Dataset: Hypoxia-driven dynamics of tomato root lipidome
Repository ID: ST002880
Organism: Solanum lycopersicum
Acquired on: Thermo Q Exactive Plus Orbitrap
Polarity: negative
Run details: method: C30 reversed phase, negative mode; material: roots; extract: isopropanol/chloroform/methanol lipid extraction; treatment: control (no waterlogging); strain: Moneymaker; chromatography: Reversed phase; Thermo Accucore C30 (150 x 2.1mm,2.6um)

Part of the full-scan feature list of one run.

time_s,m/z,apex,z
451,115.8794,1.4e5,-
451,112.9458,1.3e5,-
452,116.9314,6.5e4,-
456,369.1740,2.1e5,-
456,434.0470,1.8e5,1
456,465.3045,1.4e5,1
456,158.9814,1.3e5,-
456,309.2075,1.3e5,1
457,414.1719,2.7e5,1
457,160.9783,2.5e5,-
457,115.9152,1.7e5,-
457,158.9690,1.6e5,-
457,115.9159,1.5e5,-
457,159.0398,1.2e5,-
457,340.2364,1.0e5,-
457,840.5396,7.8e4,1
457,158.9834,5.5e4,-
457,248.9604,5.4e4,-
457,100.9287,4.9e4,-
457,315.2543,4.8e4,-
459,113.9876,4.6e5,-
459,158.9683,1.8e5,-
459,403.3068,1.0e5,1
459,383.2597,8.9e4,-
459,116.8871,5.8e4,-
459,132.9169,5.0e4,-
460,130.9278,3.9e5,-
460,158.9105,1.1e5,-
463,146.9224,3.3e5,-
463,482.3642,5.9e4,-
463,116.9691,5.7e4,-
465,513.3798,1.4e5,-
465,639.4485,4.8e4,-
468,115.9608,1.1e5,-
468,112.9977,5.4e4,-
468,613.4323,5.2e4,-
470,605.4065,2.8e5,1
470,117.9238,2.0e5,-
470,202.8568,9.2e4,-
470,127.0389,8.7e4,-
470,752.4874,6.2e4,-
471,641.4278,1.5e5,1
471,561.3796,1.4e5,1
471,100.9447,5.0e4,-
473,100.9246,4.8e5,-
473,642.3474,1.1e5,1
473,293.8700,7.3e4,-
473,628.2953,5.0e4,-
473,395.1896,4.8e4,-
474,112.9801,9.8e4,-
474,144.9271,9.1e4,-
474,116.9312,7.4e4,-
474,112.9901,4.8e4,-
478,158.8922,5.5e4,-
478,112.9976,5.1e4,-
479,160.8917,1.2e5,-
479,197.8560,1.1e5,-
479,213.9181,6.4e4,-
479,200.8841,5.4e4,-
481,611.4147,5.7e4,-
481,371.8861,5.5e4,-
484,746.4982,5.7e4,-
486,112.9465,6.0e4,-
486,144.8675,5.7e4,-
487,605.4066,2.3e5,1
487,134.9207,2.1e5,-
487,116.9237,1.1e5,-
487,217.8536,9.1e4,-
487,116.9678,8.2e4,-
487,335.9125,5.3e4,-
487,158.8920,5.1e4,-
487,583.1370,4.7e4,-
489,100.9246,4.8e5,-
489,118.9255,3.8e5,-
489,201.8585,3.1e5,-
489,115.9152,1.6e5,-
489,112.9801,1.2e5,-
489,610.4095,1.2e5,-
489,527.3956,6.4e4,-
490,102.9306,2.1e5,-
490,115.9595,1.6e5,-
490,627.4485,1.4e5,-
490,115.9249,7.4e4,-
490,499.3646,6.0e4,-
492,144.9283,1.2e5,-
492,193.0275,6.6e4,-
492,119.9334,5.5e4,-
492,132.9280,5.2e4,-
495,655.4434,4.1e5,1
495,115.8785,1.4e5,-
495,112.9449,1.1e5,-
495,115.9261,5.3e4,-
497,130.9278,4.0e5,-
497,134.9207,2.4e5,-
498,131.9145,3.1e5,-
498,144.9162,1.1e5,-
498,116.8875,4.8e4,-
500,113.0231,1.8e5,-
500,858.5507,7.3e4,1
500,112.9897,5.5e4,-
502,256.9064,2.9e5,-
503,580.3625,3.1e5,1
505,522.3568,4.8e5,1
505,198.8638,1.6e5,-
505,112.9977,5.4e4,-
505,204.8821,4.9e4,-
506,216.8534,3.2e5,-
506,213.9103,2.4e5,-
506,156.8939,9.7e4,-
508,150.9901,6.4e4,-
508,260.9053,5.4e4,-
510,159.9819,7.0e4,-
510,734.4768,5.6e4,1
510,132.9274,5.4e4,-
511,128.9273,1.6e5,-
511,842.5553,1.5e5,1
511,210.9160,1.3e5,-
511,513.3799,1.1e5,-
511,840.5405,9.9e4,-
511,242.9058,8.1e4,-
511,214.9089,6.7e4,-
513,144.9164,9.3e4,-
513,744.4826,6.4e4,-
516,641.4639,2.1e5,1
516,113.0231,2.0e5,-
516,115.9604,1.4e5,-
516,144.9796,8.0e4,-
516,116.9682,7.2e4,-
516,327.2908,7.1e4,-
518,754.5031,8.5e4,-
518,144.8671,7.6e4,-
519,695.4742,5.0e4,-
521,115.9406,8.6e4,-
521,514.3831,5.4e4,-
521,461.3639,4.9e4,-
522,100.9246,4.5e5,-
522,118.9352,1.7e5,1
522,127.0389,1.1e5,-
522,116.9327,7.2e4,-
524,144.9283,9.6e4,-
526,112.9875,1.2e5,-
526,113.0594,5.5e4,-
527,100.9246,4.3e5,-
527,399.3482,9.9e4,-
529,112.9802,1.4e5,-
530,158.9678,1.1e5,-
530,112.9897,6.9e4,-
532,334.8549,1.2e5,-
532,542.1647,1.1e5,1
532,248.9604,1.0e5,-
532,280.8985,6.9e4,-
534,113.9876,5.0e5,-
534,112.9453,1.5e5,-
534,115.8790,1.3e5,-
534,158.9096,1.2e5,-
534,335.8563,9.5e4,-
534,116.8863,7.6e4,-
534,752.4877,7.2e4,1
535,100.9246,4.1e5,-
535,407.1691,6.7e4,-
535,329.9019,4.9e4,-
537,527.3956,3.3e5,1
537,160.9174,2.4e5,-
537,260.8991,1.7e5,-
537,115.9153,1.6e5,-
537,115.9156,1.6e5,-
537,116.9238,1.2e5,-
537,158.8922,6.6e4,-
537,399.1848,5.4e4,-
537,639.4483,5.1e4,-
538,593.4066,2.6e5,1
538,158.9678,1.5e5,-
538,158.9687,1.4e5,-
538,158.9813,1.4e5,-
538,112.9884,1.4e5,-
538,159.0386,1.3e5,-
538,283.2644,1.2e5,-
538,114.9886,1.1e5,-
538,160.8917,9.6e4,-
538,329.2701,8.4e4,-
538,192.8898,7.9e4,-
538,112.9975,7.2e4,-
538,116.9314,7.1e4,-
538,629.1272,5.6e4,-
538,597.1892,5.5e4,-
538,953.5480,5.2e4,1
542,643.1791,1.5e5,1
548,112.9802,1.4e5,-
548,683.4744,1.3e5,1
549,619.4220,3.7e5,1
549,624.4251,3.0e5,1
551,399.3483,1.0e5,-
551,158.9097,9.1e4,-
554,112.9806,1.6e5,-
555,100.9246,4.6e5,-
555,837.4834,2.5e5,1
555,198.8638,1.3e5,-
555,332.8554,6.6e4,-
557,117.9178,5.4e5,-
557,199.8505,5.2e5,-
